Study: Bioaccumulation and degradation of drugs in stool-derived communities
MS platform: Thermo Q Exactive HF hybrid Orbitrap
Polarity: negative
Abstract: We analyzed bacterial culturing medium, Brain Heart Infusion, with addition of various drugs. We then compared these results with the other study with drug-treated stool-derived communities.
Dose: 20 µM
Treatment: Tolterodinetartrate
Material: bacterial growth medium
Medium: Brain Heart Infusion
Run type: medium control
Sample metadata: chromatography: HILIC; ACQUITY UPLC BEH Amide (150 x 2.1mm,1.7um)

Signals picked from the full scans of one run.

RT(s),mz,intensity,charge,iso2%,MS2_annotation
171,168.981,9.4e6,1,5,
171,359.157,6.8e6,1,-,C14H23N4O7-
171,556.165,2.0e6,1,-,
171,149.008,5.4e7,1,1,
171,175.072,6.3e6,1,-,C6H11N2O4-
171,488.163,1.9e6,1,-,
172,387.115,6.0e7,1,4,
172,247.094,6.6e6,1,-,
172,203.067,4.6e6,1,-,C7H11N2O5-
172,455.102,2.9e6,1,-,
172,517.189,2.5e6,1,-,
172,491.126,2.3e6,1,-,
172,461.189,2.3e6,1,-,
172,243.018,2.2e6,1,-,C6H11O8S-
172,404.105,2.0e6,-,-,
172,190.969,2.0e6,-,-,
172,341.109,1.8e6,1,-,
172,216.099,2.3e6,1,-,Alanyl-l-glutamine; C8H15N3O4 [M-H]-
172,524.248,1.7e6,1,-,
173,444.229,1.6e6,1,-,
173,205.083,5.2e6,1,-,
173,474.147,4.7e6,-,-,
173,233.078,4.0e6,1,-,C8H13N2O6-
173,346.126,1.8e6,1,-,
174,244.167,3.0e6,1,-,
174,176.056,2.6e6,-,-,C6H10NO5-
174,439.086,2.1e6,-,-,
174,317.147,1.9e6,1,-,
174,78.958,1.8e6,-,-,
174,132.029,9.0e7,1,1,C4H6NO4-
174,241.002,3.1e6,1,-,C6H9O8S-
174,275.089,2.1e6,1,-,
174,230.007,3.7e6,-,-,
175,96.969,1.4e8,1,1,
175,194.946,7.0e7,1,2,
175,176.935,2.6e7,-,-,
175,292.924,1.9e7,-,-,
175,78.958,1.2e7,-,-,
175,88.039,3.5e6,1,-,
175,390.901,1.9e6,-,-,
175,142.974,1.5e6,-,-,
175,196.894,3.5e6,-,-,
176,207.992,3.2e6,-,-,C5H6NO6S-
176,252.039,2.5e6,-,-,
176,362.051,2.2e6,1,-,
176,271.081,4.8e6,1,-,
176,474.184,2.2e6,1,-,
177,173.104,9.8e7,1,-,Arginine; C6H14N4O2 [M-H]-
177,154.061,6.0e7,1,-,C6H8N3O2-
177,219.062,1.1e7,1,-,C7H11N2O6-
177,131.082,8.2e6,1,-,
177,191.067,7.0e6,1,-,
177,232.094,4.2e6,1,-,C8H14N3O5-
177,347.216,3.1e6,1,-,
177,309.132,1.7e6,-,-,
177,469.278,1.7e6,1,-,
177,308.099,1.5e6,-,-,
177,334.126,2.9e6,1,-,
177,384.225,2.1e6,1,-,C17H30N5O5-
177,331.199,1.7e6,1,-,
178,145.097,5.2e7,1,-,
178,112.985,7.0e6,-,-,
178,261.073,5.8e6,1,-,C9H13N2O7-
178,255.110,5.2e6,1,-,
178,218.078,3.0e6,1,6,C7H12N3O5-
178,333.142,1.8e6,1,-,
178,225.099,1.0e7,1,-,C9H13N4O3-
178,216.135,8.8e6,1,-,C9H18N3O3-
178,488.200,4.3e6,1,3,
178,575.232,2.0e6,1,-,
178,260.089,1.8e6,1,-,
179,244.141,1.8e6,-,-,C9H18N5O3-
179,319.126,3.9e6,1,-,C11H19N4O7-
179,258.038,1.8e6,1,-,
179,389.132,2.3e6,1,-,C14H21N4O9-
179,241.094,2.0e6,1,-,
179,247.057,1.7e6,1,-,C8H11N2O7-
180,246.146,2.6e6,1,-,
181,274.141,2.0e6,1,-,C11H20N3O5-
181,202.119,1.7e6,1,-,
181,375.116,3.2e6,1,2,
181,275.125,2.9e6,1,-,
182,331.163,1.9e6,1,-,C13H23N4O6-
182,549.217,1.5e6,1,6,
182,232.130,1.9e6,1,-,
182,260.125,1.5e6,1,-,C10H18N3O5-
183,221.060,3.9e6,1,4,C7H14N2O4S [M-H]-
184,112.936,4.7e7,-,-,
184,114.932,4.5e6,-,-,
185,96.959,4.8e7,1,5,
185,194.927,1.1e7,-,-,
185,91.003,3.9e6,-,-,
185,130.087,2.3e6,-,-,
186,96.959,6.8e6,-,-,
187,112.985,5.4e6,-,-,
189,96.969,1.8e6,-,-,
189,112.985,5.7e6,-,-,
192,112.985,5.9e6,-,-,
192,130.087,2.3e6,-,-,
193,96.969,1.8e6,-,-,
193,231.932,1.6e6,-,-,
194,130.087,2.3e6,-,-,
195,91.003,3.3e6,-,-,
195,96.969,1.8e6,-,-,
197,174.956,1.4e6,1,-,
197,112.985,6.8e6,-,-,
199,112.985,7.2e6,-,-,
201,130.087,2.1e6,-,-,
203,130.087,2.0e6,-,-,
205,130.087,2.2e6,-,-,
208,112.985,8.5e6,-,-,
208,91.003,3.3e6,-,-,
209,116.928,2.3e6,-,-,
209,96.969,1.5e6,-,-,
212,112.985,9.0e6,1,-,
213,130.087,2.4e6,-,-,
214,112.985,8.8e6,-,-,
214,130.087,2.3e6,-,-,
214,115.920,1.5e6,1,-,
215,116.928,3.1e6,-,-,
216,112.985,8.2e6,-,-,
217,91.003,3.0e6,-,-,
218,112.985,8.4e6,-,-,
218,116.928,3.1e6,-,-,
220,112.985,8.7e6,-,-,
220,130.087,2.4e6,-,-,
223,130.087,2.4e6,-,-,
223,130.087,2.3e6,-,-,
225,112.985,8.0e6,-,-,
